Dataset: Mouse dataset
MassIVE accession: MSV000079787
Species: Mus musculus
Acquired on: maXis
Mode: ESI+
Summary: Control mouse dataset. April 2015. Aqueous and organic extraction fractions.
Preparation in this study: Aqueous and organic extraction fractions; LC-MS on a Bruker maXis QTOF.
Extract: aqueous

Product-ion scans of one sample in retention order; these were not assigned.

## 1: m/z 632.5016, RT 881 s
mass/charge intensity
216.1377 100
217.1451 69
201.1136 66
151.0771 46
632.5065 37
617.4701 34
616.4719 31
202.1212 23
415.3515 19
218.1433 19
203.1256 18
191.1112 17
576.4388 16
177.0954 15
219.1544 13
615.4938 11
71.9007 11
174.0911 11
119.1016 11
372.7684 10
238.2591 10
178.0869 10
159.1208 10
204.1448 10
630.5217 10
255.1750 9
189.1290 9
324.1697 9
390.3665 9
155.1839 9
157.0888 9
304.2539 9
417.3653 9
630.4719 9
179.1055 9
366.2190 9

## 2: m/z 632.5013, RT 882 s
mass/charge intensity
216.1368 100
632.5012 82
217.1427 75
201.1135 38
616.4772 35
264.2632 30
202.1205 25
151.0760 25
152.0798 23
416.3723 20
618.4651 19
218.1492 18
617.4723 17
205.1235 14
216.1033 13
310.1278 13
630.4774 13
144.0842 13
186.0894 12
616.5999 12
332.1805 12
161.1026 11
359.2858 11
189.1617 11
188.1066 11
336.1607 11
502.3349 11
164.0437 10
201.1461 10
415.3525 10
191.1101 10
149.0985 10
177.0842 10
192.1074 10
257.1848 10
306.1432 10

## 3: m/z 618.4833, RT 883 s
mass/charge intensity
539.9987 100
262.2526 74
204.1043 64
605.4690 59
616.4678 57
558.0258 54
290.9232 54
477.9748 47
264.2658 46
121.1038 40
604.4658 32
125.9902 32
310.1559 32
601.4600 31
292.2962 30
280.2645 29
337.1617 29
603.5634 28
352.1838 28
300.2780 27
602.6006 27
250.2525 27
416.0069 27
310.9555 26
331.9521 26
456.9857 26
501.4788 26
604.6102 26
333.9385 26
263.2480 25
269.9400 25
392.2402 25
188.1066 24
271.1414 24
602.4521 24
149.0961 24

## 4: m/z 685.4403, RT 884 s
mass/charge intensity
685.4374 100
282.2700 9
251.2540 9
155.1837 8
300.3056 8
397.4008 8
553.3111 8
667.6390 8
683.5834 7
379.3018 7
630.6107 7
265.8648 7
649.6227 7
555.3401 7
265.2615 7
269.2504 6
250.2644 6
284.2809 6
552.3238 6
640.0104 6
283.2800 6
248.2346 6
264.2609 6
386.2326 6
403.4782 5
506.2588 5
556.9452 5
666.4854 5
666.6379 5
299.2649 5
301.3549 5
373.3331 5
665.7252 4

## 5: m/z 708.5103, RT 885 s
mass/charge intensity
495.2617 100
607.3904 87
551.3252 73
663.4515 71
608.3953 48
664.4504 42
496.2715 28
552.3265 28
439.1949 19
665.4580 16
663.0526 9
327.0784 8
384.1429 8
609.3996 8
663.5651 7
505.9275 7
553.3194 7
607.0104 7
708.5196 6
493.0332 6
663.6061 6
383.1360 6
563.3843 6
185.0753 6
362.9619 5
553.3580 5
495.4180 5
611.8892 5
257.0794 5
383.1956 5
564.2444 5
184.0656 5
663.3345 5
664.8218 5
551.9403 5
364.1838 5

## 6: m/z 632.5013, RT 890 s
mass/charge intensity
632.5029 100
616.4677 77
617.4710 29
202.1218 27
151.0739 10
217.1416 8
201.1072 8
354.2003 7
338.1700 7
216.1377 7
588.4366 6
350.1748 6
614.4548 6
349.1808 6
619.4891 5
618.4779 5
177.0898 5
218.1451 5
589.4446 5
321.1699 5
106.0915 4
165.0942 4
299.7435 4
404.7984 4
578.4583 4
306.1461 3
353.2165 3
268.2702 3
188.1096 3
203.1258 3
232.1408 3
313.2654 3
411.2184 3
164.1048 3
202.0898 3
337.1793 3

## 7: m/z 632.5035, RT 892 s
mass/charge intensity
632.5035 100
616.4712 28
202.1222 18
617.4765 15
151.0763 9
349.1797 6
366.2059 6
338.1763 5
588.4431 5
618.4783 4
217.1460 3
203.1231 3
205.1230 3
354.2044 3
415.3553 3
339.1776 2
350.1787 2
353.2010 2
216.1362 2
320.1675 2
619.4814 2
351.1785 2
367.2095 1
323.1493 1
310.1442 1
191.1021 1
177.0927 1
306.1484 1
219.1378 1
152.0793 1
324.1565 1
589.4449 1
322.1439 1
337.1660 1
614.4888 1
586.4559 1

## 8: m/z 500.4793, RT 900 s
mass/charge intensity
500.4797 100
332.3077 9
459.3672 9
203.1723 7
234.0842 7
340.0803 7
498.3019 7
464.5345 7
266.2513 7
430.2203 7
156.0503 6

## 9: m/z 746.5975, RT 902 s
mass/charge intensity
184.0738 100
605.5484 36
607.5524 17
185.0764 15
606.5543 15
604.5295 14
603.5413 13
308.2891 13
121.1030 12
746.6079 12
340.3013 10
342.3112 8
341.3094 7
607.3113 7
624.5092 7
169.1896 7
125.1342 6
245.2124 6
267.2749 6
563.5560 6
251.0561 6
465.3853 6
390.2893 6
337.2170 6
504.3634 6
619.4613 6
339.3104 6
477.2019 5
133.0201 5
320.9962 5
147.1176 5
125.0044 5
215.9547 5
385.2692 5
605.4832 5
265.8753 5

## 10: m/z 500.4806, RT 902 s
mass/charge intensity
500.4838 100
280.2625 10
497.7567 9
224.0219 9
457.2762 9
246.2388 8
241.1870 7
430.4484 7
276.2621 7
498.4438 6
498.1831 5

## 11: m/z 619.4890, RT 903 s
mass/charge intensity
264.2674 100
232.1343 81
188.1043 64
217.1466 51
540.0050 35
602.4625 35
393.9716 32
216.1480 31
616.4523 30
351.9596 28
604.4915 27
233.1401 24
617.4761 24
603.4520 23
282.2765 22
331.9552 22
602.0259 21
192.1024 21
337.1622 21
414.9601 21
616.4891 21
477.9947 21
269.9434 20
345.2720 20
145.0921 20
320.1588 20
338.1715 20
152.9707 20
574.3606 20
163.0769 19
150.0969 19
252.2748 19
204.0948 19
232.9108 19
558.0131 19
120.9683 18

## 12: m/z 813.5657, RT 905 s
mass/charge intensity
813.5666 100
184.0716 89
535.2720 54
534.2599 37
536.2706 25
490.2889 9
323.2889 9
810.5825 9
186.0766 9
525.3372 9
673.4973 9
125.1295 8
197.0770 8
547.8713 8
165.1008 8
179.1136 8
289.2489 8
517.2719 8
537.2897 8
549.5076 8
534.0955 8
467.3099 8
175.1458 7
207.9947 7
461.2247 7
495.3123 7
809.6138 7
524.3618 7
539.2455 7
119.0821 7
534.5320 7
539.3333 7
162.1351 6
533.2817 6
605.5605 6
185.0996 6

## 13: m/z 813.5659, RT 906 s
mass/charge intensity
535.2703 100
813.5685 82
184.0721 55
534.2601 34
536.2747 23
185.0759 14
811.6113 14
537.2845 12
658.4343 11
166.0613 9
186.0734 9
520.2414 8
676.5435 8
388.7564 8
498.4048 8
184.1049 8
752.5013 7
534.1420 7
810.5366 7
535.4860 7
479.3516 6
535.3662 6
678.0767 6
771.4598 6
443.2429 6
644.9757 6
504.3495 6
555.4960 6
484.2706 6
538.4837 6
810.5905 6
170.8087 5
497.3345 5
535.8452 5
751.5352 5
448.2178 5

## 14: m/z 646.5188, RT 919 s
mass/charge intensity
232.1328 100
630.4860 18
646.5166 14
233.1372 14
204.1016 11
631.4815 8
264.2654 7
217.1058 6
165.0878 6
262.2535 5
205.1084 4
630.6075 4
632.5011 4
234.1431 4
387.2502 3
630.4380 3
155.1763 3
429.3850 3
336.1533 3

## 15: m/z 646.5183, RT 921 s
mass/charge intensity
232.1325 100
204.1045 18
233.1367 16
630.4854 9
217.1141 8
264.2666 7
646.5207 7
191.0963 5
632.4652 4
262.2479 4
176.1082 4
175.1069 4
631.4986 4
189.0768 3

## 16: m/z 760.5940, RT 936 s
mass/charge intensity
184.0730 100
185.0770 12
495.3170 11
83.0108 11
109.0476 10
104.1081 9
758.5675 9
179.1696 8
633.4980 8
324.1915 8
125.0049 8
367.1568 8
719.5464 7
186.0734 7
757.0060 7
519.0209 6
522.3406 6
537.3019 6
47.9525 5
341.2635 5
339.2828 5

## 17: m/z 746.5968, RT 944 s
mass/charge intensity
184.0734 100
605.5456 39
603.5283 21
746.6031 16
247.2473 10
263.2333 10
606.5519 10
653.1078 10
265.2456 9
308.3004 9
577.5023 9
602.5571 9
606.6531 9
146.1748 9
267.2561 9
604.5293 9
634.9510 9
463.2188 8
279.2634 8
482.3406 8
124.9959 8
127.1479 8
164.0107 8
120.9615 8
341.2927 8
343.3031 8
551.5109 8
604.2682 8
492.2519 7
137.1370 7
301.2067 7
186.0759 7
361.2774 7
575.4762 6
185.0717 6
744.5889 6

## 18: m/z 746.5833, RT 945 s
mass/charge intensity
184.0719 100
605.5532 32
603.5410 23
185.0744 20
604.5303 16
606.5485 16
125.0002 14
120.9701 13
165.0954 12
310.3039 11
621.4718 10
267.2675 10
607.9567 10
607.5511 10
309.2940 9
359.2629 9
456.3813 9
599.4920 9
601.5013 8
729.6044 8
485.2202 8
707.4708 8
482.3179 8
605.4713 7
606.6570 7
114.8671 7
313.2758 6
504.3527 6
247.2446 6
341.3105 6
746.5805 6
153.1376 6
239.2366 6
340.2891 6
612.5684 6
602.1417 5

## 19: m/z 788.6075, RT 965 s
mass/charge intensity
184.0728 100
788.5961 16
185.0748 14
786.5978 10
249.0277 8
123.0913 7
478.3429 7
86.0976 7
785.9872 7
747.4914 7
91.0514 6
337.1527 6
785.5657 6
341.3164 6
563.5193 6
595.3603 6
717.3810 6
148.1178 5
651.3005 5
647.4815 5
605.5582 5
313.2609 4
146.9815 4
606.5327 4
651.4935 4
713.5322 4

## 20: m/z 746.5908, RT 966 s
mass/charge intensity
184.0719 100
605.5477 40
606.5568 18
603.5302 15
185.0705 8
149.1322 8
605.6657 7
608.5792 6
124.9978 5
123.1290 5
385.2663 5
107.0835 4
124.1204 4
340.2929 4
186.0765 4
194.9969 4
743.5735 4
108.0871 4
121.0991 4
508.0371 4
566.3868 4
293.2797 4
267.2604 3
179.1396 3
561.5140 3
117.9572 3
120.9721 3
109.1075 3
263.2260 3
482.3216 3
245.2330 3
247.2474 3
279.2725 3
606.6207 3
496.3521 3

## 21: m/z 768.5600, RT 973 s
mass/charge intensity
184.0730 100
627.5327 36
341.3026 24
629.5513 21
630.5514 19
628.5405 19
709.5120 11
164.0080 10
185.0746 9
195.0029 9
146.9845 8
625.5181 7
342.3141 7
267.2692 7
631.5534 6
707.4960 6
563.5439 6
111.1169 6
120.9646 6
766.5802 5
185.1347 5
605.5541 5
710.5096 5
339.2922 5
585.5226 5
603.5583 5
565.5373 4
361.2651 4
724.4955 4
135.1147 4
145.0985 4
203.1751 4
562.5343 4
105.0895 4
711.5331 4
133.1013 4

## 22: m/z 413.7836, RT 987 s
mass/charge intensity
339.2184 100
163.0146 84
319.1943 73
321.2095 71
337.2020 70
136.9291 69
357.2310 55
184.0724 55
125.0006 51
341.2347 41
295.1959 41
313.2005 40
323.2246 40
154.9410 36
162.9463 31
180.9567 27
331.2170 27
322.2086 26
338.2009 25
363.2209 25
359.2374 24
210.9680 24
345.2136 24
347.2214 24
340.2257 22
118.9204 22
95.0846 20
367.1841 20
293.1812 20
110.9765 19
320.1996 19
349.2374 19
109.1027 18
253.1406 18
305.2296 18
252.9535 18

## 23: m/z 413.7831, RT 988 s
mass/charge intensity
339.2177 100
319.1921 69
337.2030 50
321.2089 47
136.9298 46
163.0163 42
162.9487 42
323.2221 28
124.9987 27
210.9679 25
184.0730 25
295.1931 25
340.2226 22
213.9602 20
192.9549 19
338.2012 18
118.9186 18
180.9572 17
322.2079 15
341.2370 14
237.9879 14
181.0279 13
367.1963 13
358.2406 13
211.9423 12
341.9098 12
166.0626 12
196.9257 12
355.2159 12
154.9378 11
212.8212 11
104.1058 11
332.2137 10
345.2037 10
241.9751 10
311.1882 10

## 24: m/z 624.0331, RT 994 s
mass/charge intensity
622.0289 100
540.0034 10
477.9866 5
558.0168 5
393.9694 4

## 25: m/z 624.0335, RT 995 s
mass/charge intensity
622.0289 100
540.0055 12
558.0175 5
477.9880 4
393.9727 4

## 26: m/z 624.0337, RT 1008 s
mass/charge intensity
622.0286 100
540.0068 14
477.9887 6
558.0150 4
475.9922 4
624.0323 3
